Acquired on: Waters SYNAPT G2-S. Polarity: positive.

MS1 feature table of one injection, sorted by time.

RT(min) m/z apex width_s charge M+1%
5.93 476.306 2.0e3 5 1 23
5.93 504.337 1.8e3 5 1 22
5.93 497.235 1.7e3 6 1 21
5.93 459.278 1.3e3 7 1 25
5.93 557.255 2.9e2 8 - -
5.93 172.954 1.8e2 28 - -
5.93 147.031 1.6e2 7 - -
5.93 140.996 1.4e2 27 - -
5.93 286.891 1.1e2 7 - -
5.93 195.962 1.1e2 9 - -
5.93 329.847 1.0e2 6 - -
5.95 459.281 9.5e2 7 1 35
5.95 172.153 2.7e2 7 - -
5.95 259.963 2.2e2 32 - -
5.95 231.121 1.9e2 9 - -
5.95 159.008 1.7e2 23 - -
5.95 247.943 1.4e2 23 - -
5.95 215.978 1.3e2 14 - -
5.95 310.937 1.2e2 14 - -
5.95 147.044 9.9e1 9 - -
5.96 298.879 1.9e2 40 - -
5.96 309.204 1.9e2 41 - -
5.96 276.903 1.6e2 13 - -
5.96 185.115 1.6e2 52 - -
5.96 336.238 1.5e2 9 - -
5.96 231.899 1.4e2 9 - -
5.96 114.091 1.3e2 22 - -
5.96 154.967 1.2e2 42 - -
5.96 235.871 1.1e2 16 - -
5.98 453.343 1.3e3 7 1 29
5.98 318.227 3.7e2 12 1 25
5.98 218.107 1.5e2 9 - -
5.98 111.985 1.4e2 21 - -
6.00 179.064 1.3e3 7 1 10
6.00 476.326 7.3e2 5 - -
6.00 491.301 5.4e2 7 - -
6.00 172.095 3.5e2 29 - -
6.00 345.151 3.4e2 9 - -
6.00 280.870 1.8e2 26 - -
6.00 490.284 1.6e2 11 - -
6.00 336.238 1.5e2 9 - -
6.00 307.859 1.4e2 8 - -
6.00 362.242 1.4e2 11 - -
6.00 284.892 1.4e2 16 - -
6.00 518.318 1.2e2 7 - -
6.00 244.936 1.0e2 9 - -
6.00 182.988 1.0e2 6 - -
6.01 194.117 9.2e2 64 - -
6.01 495.241 4.9e2 6 - -
6.01 317.120 4.8e2 6 - -
6.01 217.957 2.2e2 37 - -
6.01 491.322 2.0e2 6 - -
6.01 279.864 2.0e2 27 - -
6.01 196.002 1.7e2 26 - -
6.01 296.903 1.4e2 16 - -
6.01 251.124 1.4e2 27 - -
6.01 203.052 1.4e2 9 - -
6.01 168.925 1.3e2 26 - -
6.01 313.848 1.2e2 22 - -
6.01 237.936 1.1e2 9 - -
6.03 190.945 2.3e2 126 - -
6.03 246.864 2.0e2 7 - -
6.03 209.929 1.2e2 5 - -
6.03 119.087 1.2e2 46 - -
6.03 111.092 1.1e2 20 - -
6.06 599.323 2.7e2 6 - -
6.06 414.273 1.8e2 12 - -
6.06 232.945 1.8e2 11 - -
6.06 119.049 1.4e2 24 - -
6.06 213.044 1.3e2 6 - -
6.06 195.969 9.3e1 12 - -
6.08 164.129 3.6e2 15 - -
6.08 129.980 1.3e2 11 - -
6.08 203.939 1.3e2 71 - -
6.08 199.094 1.2e2 14 - -
6.08 124.957 9.4e1 8 - -
6.08 144.995 9.0e1 8 - -
6.09 313.906 1.8e2 38 - -
6.09 152.979 1.5e2 23 - -
6.09 325.870 1.4e2 13 - -
6.09 239.955 1.4e2 9 - -
6.09 288.915 1.2e2 11 - -
6.09 251.163 1.1e2 10 - -
6.09 301.141 1.0e2 7 - -
6.09 206.116 1.0e2 10 - -
6.11 407.225 8.9e2 5 1 21
6.11 585.309 8.8e2 6 1 25
6.11 402.271 4.4e2 5 - -
6.11 421.205 3.2e2 5 - -
6.11 234.952 3.2e2 5 - -
6.11 580.354 3.1e2 9 - -
6.11 608.386 2.8e2 6 - -
6.11 423.198 2.7e2 4 - -
6.11 304.149 2.6e2 7 - -
6.11 181.933 2.5e2 42 - -
6.11 112.053 2.0e2 11 - -
6.11 264.900 1.5e2 23 - -
6.11 371.227 1.4e2 10 - -
6.11 244.918 1.2e2 9 - -
6.11 168.955 1.1e2 11 - -
6.11 409.183 1.1e2 12 - -
6.11 203.107 9.2e1 6 - -
6.13 520.332 1.7e3 5 1 28
6.13 541.261 1.7e3 5 1 26
6.13 503.306 1.4e3 4 1 27
6.13 548.364 1.2e3 5 1 31
6.13 274.139 4.4e2 4 - -
6.13 601.279 2.0e2 5 - -
6.13 271.130 1.6e2 5 - -
6.13 567.298 1.4e2 7 - -
6.13 327.201 1.4e2 14 - -
6.13 276.900 1.3e2 6 - -
6.13 211.942 1.2e2 8 - -
6.14 373.233 5.2e2 5 - -
6.14 226.954 4.7e2 69 - -
6.14 601.287 2.3e2 6 - -
6.14 233.072 1.4e2 8 - -
6.14 276.909 1.3e2 12 - -
6.14 267.127 1.3e2 7 - -
6.14 141.935 9.9e1 16 - -
6.16 199.996 2.4e2 85 - -
6.16 183.913 2.3e2 97 - -
6.16 290.074 1.9e2 6 - -
6.16 170.963 1.5e2 18 - -
6.16 233.099 1.1e2 14 - -
6.16 216.100 1.0e2 12 - -
6.18 252.157 2.2e2 6 - -
6.18 255.120 1.8e2 10 - -
6.18 206.949 1.7e2 38 - -
6.18 179.143 1.2e2 13 - -
6.18 267.157 1.1e2 6 - -
6.21 539.267 3.7e2 6 - -
6.21 155.071 2.6e2 17 - -
6.21 257.099 2.2e2 7 - -
6.21 352.194 1.6e2 31 - -
6.21 207.099 1.2e2 9 - -
6.21 336.867 1.2e2 10 - -
6.22 269.916 1.1e2 18 - -
6.22 377.214 9.8e1 7 - -
6.24 560.857 4.7e2 4 - -
6.24 326.163 4.7e2 7 - -
6.24 326.282 4.2e2 8 - -
6.24 343.307 3.6e2 6 - -
6.24 213.922 3.3e2 114 - -
6.24 682.176 3.1e2 5 3 131
6.24 650.996 2.5e2 9 - -
6.24 475.756 2.0e2 4 - -
6.24 194.951 1.8e2 21 - -
6.24 223.907 1.7e2 47 - -
6.24 682.676 1.6e2 5 - -
6.24 612.989 1.5e2 5 - -
6.24 125.003 1.4e2 38 - -
6.24 476.164 1.4e2 4 - -
6.24 206.917 1.3e2 11 - -
6.26 213.177 2.0e3 6 2 38
6.26 653.832 1.5e3 5 - -
6.26 459.352 1.3e3 6 1 34
6.26 653.665 1.2e3 7 3 108
6.26 246.149 1.1e3 6 2 44
6.26 435.332 1.0e3 5 1 23
6.26 784.396 6.8e2 7 - -
6.26 653.498 6.8e2 7 - -
6.26 654.166 6.4e2 4 - -
6.26 537.296 5.8e2 5 - -
6.26 784.197 5.8e2 5 - -
6.26 560.570 5.5e2 5 - -
6.26 326.279 5.4e2 6 - -
6.26 227.677 5.2e2 5 - -
6.26 163.644 4.8e2 4 2 28
6.26 498.401 3.5e2 4 - -
6.26 254.136 3.3e2 5 - -
6.26 560.713 3.3e2 8 - -
6.26 645.310 2.9e2 9 - -
6.26 624.381 2.8e2 7 - -
6.26 182.155 2.1e2 5 - -
6.26 475.731 2.0e2 4 - -
6.26 634.500 1.9e2 4 - -
6.26 475.801 1.7e2 4 - -
6.26 203.940 1.3e2 15 - -
6.26 206.928 1.1e2 35 - -
6.27 296.152 1.8e3 5 2 25
6.27 629.335 6.5e2 9 1 40
6.27 560.430 4.9e2 9 - -
6.27 784.595 4.8e2 6 - -
6.27 661.340 3.0e2 5 - -
6.27 475.814 2.0e2 4 - -
6.27 652.411 1.8e2 7 - -
6.27 105.954 1.7e2 22 - -
6.27 239.958 1.6e2 18 - -
6.27 818.611 1.4e2 6 - -
6.27 220.935 1.4e2 36 - -
6.29 564.359 2.0e3 6 1 28
6.29 585.288 1.9e3 4 1 26
6.29 592.389 1.3e3 5 1 29
6.29 547.332 1.2e3 5 1 32
6.29 783.998 3.1e2 6 1 58
6.29 159.117 2.9e2 39 - -
6.29 237.938 1.3e2 16 - -
6.29 209.930 1.2e2 8 - -
6.29 199.095 1.2e2 6 - -
6.31 239.089 2.7e3 14 1 19
6.31 451.252 1.3e3 6 1 21
6.31 179.991 1.1e3 184 - -
6.31 100.112 6.3e2 8 - -
6.31 192.941 3.4e2 137 - -
6.31 650.663 3.4e2 10 - -
6.31 286.921 3.3e2 98 - -
6.31 114.968 2.4e2 9 - -
6.31 216.942 1.8e2 51 - -
6.31 182.986 1.5e2 22 - -
6.31 143.982 1.3e2 9 - -
6.31 134.040 1.1e2 9 - -
6.32 173.080 9.3e2 17 - -
6.32 446.297 6.7e2 5 - -
6.32 467.225 5.2e2 5 - -
6.32 650.830 4.0e2 10 - -
6.32 780.796 3.6e2 6 - -
6.32 465.231 3.5e2 6 - -
6.32 429.271 3.0e2 5 - -
6.32 780.598 2.6e2 7 - -
6.32 781.195 2.1e2 5 - -
6.32 125.963 2.0e2 46 - -
6.32 780.996 1.7e2 9 - -
6.32 245.893 1.5e2 11 - -
6.32 289.162 1.2e2 26 - -
6.32 186.925 1.2e2 11 - -
6.35 122.019 7.7e2 140 - -
6.35 583.294 3.2e2 6 - -
6.35 794.390 1.9e2 5 - -
6.35 361.147 1.6e2 6 - -
6.35 293.109 1.5e2 11 - -
6.35 209.116 1.3e2 5 - -
6.35 168.925 1.2e2 16 - -
6.35 196.133 1.2e2 10 - -
6.35 313.847 1.2e2 12 - -
6.37 673.362 6.6e2 7 1 35
6.37 348.175 5.8e2 8 2 34
6.37 161.132 1.8e2 28 - -
6.37 218.109 1.5e2 19 - -
6.37 232.942 1.5e2 22 - -
6.37 124.957 1.1e2 6 - -
6.37 197.048 1.1e2 10 - -
6.39 588.410 8.1e2 5 1 34
6.39 689.334 2.9e2 6 - -
6.39 169.977 2.0e2 20 - -
6.39 604.380 1.7e2 4 - -
6.39 216.128 1.6e2 8 - -
6.39 284.895 1.6e2 8 - -
6.39 165.983 1.4e2 6 - -
6.39 271.263 1.4e2 9 - -
6.39 133.928 1.2e2 5 - -
6.40 318.165 2.5e3 5 2 31
6.40 608.386 2.0e3 5 1 27
6.40 629.314 1.6e3 6 1 50
6.40 591.359 1.2e3 5 1 33
6.40 636.418 8.7e2 5 1 35
6.40 271.151 6.2e2 9 - -
6.40 326.150 4.7e2 6 - -
6.40 147.032 1.7e2 33 - -
6.40 133.975 9.4e1 8 - -
6.42 348.238 5.2e2 5 - -
6.42 166.959 3.9e2 28 - -
6.42 114.965 3.3e2 93 - -
6.42 107.951 2.5e2 32 - -
6.42 245.078 1.8e2 37 - -
6.42 655.350 1.8e2 4 - -
6.42 187.003 1.7e2 27 - -
6.42 237.937 1.6e2 10 - -
6.42 290.088 1.5e2 7 - -
6.44 257.147 8.2e2 31 - -
6.44 185.927 3.2e2 69 - -
6.44 721.867 2.2e2 7 - -
6.44 414.270 2.1e2 37 - -
6.44 251.125 2.0e2 21 - -
6.44 124.087 1.7e2 35 - -
6.45 178.123 2.8e3 224 1 16
6.45 495.277 2.2e3 5 1 26
6.45 612.088 1.8e3 6 - -
6.45 611.889 1.4e3 6 - -
6.45 612.288 1.1e3 6 - -
6.45 490.322 1.1e3 6 - -
6.45 768.849 9.3e2 6 - -
6.45 764.859 9.1e2 5 2 50
6.45 236.939 8.6e2 69 - -
6.45 511.252 7.7e2 6 - -
6.45 612.490 7.2e2 5 - -
6.45 768.602 6.9e2 6 2 109
6.45 612.691 6.8e2 5 - -
6.45 245.114 6.6e2 11 - -
6.45 615.683 6.5e2 6 - -
6.45 1006.491 5.8e2 6 3 118
6.45 614.880 5.4e2 5 - -
6.45 717.388 5.3e2 6 - -
6.45 761.114 5.3e2 6 - -
6.45 754.875 4.9e2 5 - -
6.45 473.296 4.6e2 5 - -
6.45 764.611 4.2e2 5 2 136
6.45 158.190 3.9e2 9 - -
6.45 760.863 3.7e2 7 - -
6.45 768.354 3.5e2 5 - -
6.45 611.685 2.7e2 6 - -
6.45 233.073 1.8e2 11 - -
6.45 287.146 1.4e2 11 - -
6.47 291.112 1.5e3 12 1 14
6.47 615.082 1.3e3 5 - -
6.47 615.484 1.2e3 5 - -
6.47 615.282 1.2e3 6 - -
6.47 370.189 8.0e2 6 2 30
6.47 750.867 7.6e2 6 2 61
6.47 329.187 6.8e2 6 - -
6.47 143.040 5.6e2 31 - -
6.47 609.289 5.2e2 8 - -
6.47 182.962 4.8e2 98 - -
6.47 509.256 4.7e2 5 - -
6.47 933.466 3.2e2 5 - -
6.47 503.307 2.6e2 21 - -
6.47 733.362 2.5e2 7 - -
6.47 715.344 2.3e2 7 - -
6.47 350.192 2.1e2 7 - -
6.47 313.906 2.0e2 14 - -
6.47 335.138 2.0e2 9 - -
6.47 114.092 1.9e2 7 - -
6.47 112.053 1.3e2 10 - -
6.50 340.178 2.5e3 6 2 35
6.50 652.411 1.4e3 5 1 35
6.50 348.163 8.3e2 5 - -
6.50 635.385 7.6e2 6 - -
6.50 227.126 6.8e2 16 - -
6.50 680.441 6.1e2 5 - -
6.50 337.171 5.2e2 5 - -
6.50 674.345 4.9e2 7 - -
6.50 318.195 4.8e2 5 - -
6.50 481.262 4.1e2 40 1 45
6.50 705.109 2.8e2 5 - -
6.50 201.887 2.4e2 49 - -
6.50 504.304 2.2e2 7 - -
6.50 378.176 2.1e2 7 - -
6.50 163.000 1.3e2 66 - -
6.52 148.977 7.8e2 119 - -
6.52 413.266 5.5e2 31 - -
6.52 704.856 4.7e2 5 - -
6.52 271.115 4.6e2 6 - -
6.52 400.189 2.8e2 6 - -
6.52 243.121 2.5e2 14 - -
6.52 166.091 1.7e2 5 - -
6.52 289.142 1.5e2 7 - -
6.52 283.151 1.4e2 12 - -
6.53 213.167 1.4e3 11 - -
6.53 392.201 8.4e2 4 2 36
6.53 761.411 4.8e2 5 - -
6.53 181.986 4.5e2 146 - -
6.53 158.041 4.4e2 23 - -
6.53 671.346 4.1e2 6 - -
6.53 777.386 2.2e2 5 - -
6.53 236.028 1.7e2 21 - -
6.53 200.973 1.4e2 11 - -
6.53 152.980 1.4e2 8 - -
6.55 370.177 1.3e3 4 2 36
6.55 696.437 1.2e3 5 1 40
6.55 555.278 8.8e2 4 - -
6.55 359.184 7.1e2 5 - -
6.55 236.168 5.4e2 8 - -
6.55 1001.493 4.1e2 4 - -
6.55 760.358 3.1e2 8 - -
6.55 764.351 2.9e2 9 - -
6.55 347.168 2.6e2 4 - -
6.57 539.303 2.4e3 4 1 20
6.57 208.944 1.6e3 106 - -
6.57 351.200 1.6e3 5 2 24
6.57 717.365 1.5e3 6 1 36
6.57 534.348 1.3e3 5 - -
6.57 340.209 7.6e2 5 - -
6.57 679.410 7.4e2 6 - -
6.57 517.322 7.2e2 4 - -
6.57 562.379 4.5e2 4 - -
6.57 281.145 2.5e2 4 - -
6.57 193.131 2.3e2 32 - -
6.57 261.946 2.0e2 8 - -
6.57 158.971 1.3e2 12 - -
6.58 414.215 8.3e2 4 2 53
6.58 317.049 7.1e2 34 - -
6.58 553.281 4.1e2 4 - -
6.58 219.898 3.9e2 52 - -
6.58 548.330 2.4e2 6 - -
6.58 155.155 2.1e2 23 - -
6.58 404.201 1.8e2 4 - -
6.58 290.077 1.7e2 23 - -
6.58 188.104 1.3e2 8 - -
6.60 245.138 5.7e2 10 - -
6.60 149.045 4.3e2 7 - -
6.60 369.181 3.4e2 5 - -
6.60 247.893 2.5e2 64 - -
6.60 821.416 2.0e2 4 - -
6.60 405.207 1.9e2 6 - -
6.60 266.136 1.7e2 18 - -
6.60 271.263 1.5e2 8 - -
6.62 745.418 2.6e3 5 1 35
6.62 373.213 2.0e3 5 2 39
6.62 392.190 1.8e3 5 2 35
6.62 761.392 1.4e3 5 1 39
